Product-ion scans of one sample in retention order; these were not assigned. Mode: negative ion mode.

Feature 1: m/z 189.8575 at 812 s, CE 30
61.9871 15
143.8642 100
161.8749 50
189.8577 15

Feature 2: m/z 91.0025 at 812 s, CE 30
55.1021 86
60.5424 86
60.5945 82
64.7756 100
85.6451 93

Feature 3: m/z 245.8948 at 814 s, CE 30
61.9871 100
63.9913 1
153.9081 2
199.9013 39
216.9479 2
245.8951 42

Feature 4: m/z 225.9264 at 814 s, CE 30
61.9871 100
225.9266 67

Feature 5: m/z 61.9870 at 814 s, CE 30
61.9870 100

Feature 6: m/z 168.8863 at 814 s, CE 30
61.9870 10
122.8931 100

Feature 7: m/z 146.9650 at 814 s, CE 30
61.9871 100

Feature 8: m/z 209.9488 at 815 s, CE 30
61.9871 100
71.9922 1
209.9488 79

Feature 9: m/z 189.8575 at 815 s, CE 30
61.9871 16
143.8642 100
161.8750 48
189.8573 14

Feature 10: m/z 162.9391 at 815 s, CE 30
61.9871 100
116.9197 6

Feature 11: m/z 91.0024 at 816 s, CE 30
64.3624 100

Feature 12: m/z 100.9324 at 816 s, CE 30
59.0128 21
73.0283 62
100.9323 100

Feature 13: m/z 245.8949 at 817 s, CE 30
61.9870 100
199.9014 39
216.9624 2
245.8948 42

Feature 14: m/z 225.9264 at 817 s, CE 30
61.9870 100
216.0666 5
225.9264 66

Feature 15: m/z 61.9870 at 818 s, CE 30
61.9870 100

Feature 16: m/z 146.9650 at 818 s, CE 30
61.9870 100

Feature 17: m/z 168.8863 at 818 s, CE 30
61.9871 12
122.8931 100

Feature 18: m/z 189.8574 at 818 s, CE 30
61.9871 15
143.8642 100
161.8750 49
189.8575 17

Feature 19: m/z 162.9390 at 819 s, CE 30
61.9870 100
116.9193 6

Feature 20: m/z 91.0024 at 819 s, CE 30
53.8558 94
54.8982 100
77.3227 99

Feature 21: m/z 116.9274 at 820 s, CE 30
73.0285 2
99.9246 19
111.8499 1
116.9274 100

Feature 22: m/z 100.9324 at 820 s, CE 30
53.0721 6
59.0127 36
71.0128 9
73.0280 55
100.9322 100

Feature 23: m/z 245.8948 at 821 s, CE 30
61.9870 100
153.9081 1
199.9014 41
216.9412 2
245.8948 39

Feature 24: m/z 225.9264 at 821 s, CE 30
61.9871 100
117.9062 1
213.7909 5
213.8158 3
225.9266 67

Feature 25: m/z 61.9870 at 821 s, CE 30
61.9870 100

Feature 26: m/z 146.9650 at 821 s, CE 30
61.9870 100

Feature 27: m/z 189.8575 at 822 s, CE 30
61.9871 16
143.8643 100
161.8750 46
189.8575 14

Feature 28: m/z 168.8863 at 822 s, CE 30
61.9871 9
122.8931 100

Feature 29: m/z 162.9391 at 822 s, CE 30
61.9870 100
116.9200 6

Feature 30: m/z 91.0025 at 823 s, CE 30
56.4278 71
72.2769 100
73.6901 80

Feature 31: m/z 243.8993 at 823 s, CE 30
61.9871 100
151.9135 2
197.9061 40
243.8995 42

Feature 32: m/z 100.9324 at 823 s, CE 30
56.9915 7
59.0126 16
71.0123 8
73.0283 40
100.9324 100

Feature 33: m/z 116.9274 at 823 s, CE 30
50.0106 1
73.0281 1
99.9245 15
116.9275 100

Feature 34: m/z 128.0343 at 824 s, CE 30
128.0343 100

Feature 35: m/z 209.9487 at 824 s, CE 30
61.9870 100
209.9488 79

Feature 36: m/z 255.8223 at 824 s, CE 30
216.2754 2
217.8492 1
219.8453 100
219.8808 1
255.8212 5

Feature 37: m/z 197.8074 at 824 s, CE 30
61.9871 47
103.9192 3
119.9220 2
141.9112 3
143.8861 2
153.8987 2
160.8412 33
162.8384 79
197.8074 100

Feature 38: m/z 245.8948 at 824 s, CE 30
61.9870 100
63.9913 1
121.9188 1
199.9014 42
216.9377 2
216.9603 2
245.8948 45

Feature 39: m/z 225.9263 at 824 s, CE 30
50.0479 1
60.0412 1
61.9871 100
151.8909 1
197.0064 1
213.7930 6
213.8170 3
225.9267 58

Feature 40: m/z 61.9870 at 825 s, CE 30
61.9870 100

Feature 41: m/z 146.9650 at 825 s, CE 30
61.9870 100

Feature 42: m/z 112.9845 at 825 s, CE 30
64.5847 88
68.9948 100
74.2281 84

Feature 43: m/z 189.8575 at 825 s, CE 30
61.9870 19
143.8642 100
161.8749 51
189.8575 15

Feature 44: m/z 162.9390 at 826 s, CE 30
61.9870 100
116.9193 6

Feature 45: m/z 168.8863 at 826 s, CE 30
61.9870 9
122.8931 100
122.9143 1

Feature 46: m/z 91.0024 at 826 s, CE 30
70.3362 86
77.9172 100

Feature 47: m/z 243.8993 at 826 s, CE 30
61.9870 100
151.9131 2
197.9059 42
243.8996 40

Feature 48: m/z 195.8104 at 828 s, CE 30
61.9870 12
103.9191 100
149.9122 17
160.8413 38
167.9230 3
195.8105 32

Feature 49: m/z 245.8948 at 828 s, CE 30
61.9870 100
153.9078 1
199.8803 1
199.9013 41
216.1117 4
245.8951 40

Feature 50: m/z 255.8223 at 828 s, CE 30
217.8496 1
219.8453 100
255.8225 5

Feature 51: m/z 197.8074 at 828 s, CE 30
61.9871 31
96.9588 1
103.9187 2
123.9008 1
141.9114 2
153.8992 6
160.8413 34
162.8383 91
197.8075 100

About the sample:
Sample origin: Arabidopsis thaliana
MS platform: Thermo Q Exactive HF hybrid Orbitrap
Preparation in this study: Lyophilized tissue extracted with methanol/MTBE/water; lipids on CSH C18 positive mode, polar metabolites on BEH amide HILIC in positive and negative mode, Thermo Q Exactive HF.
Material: plant tissue
Method: HILIC amide, negative mode
Title: Arabidopsis Nit1 knockout metabolomics
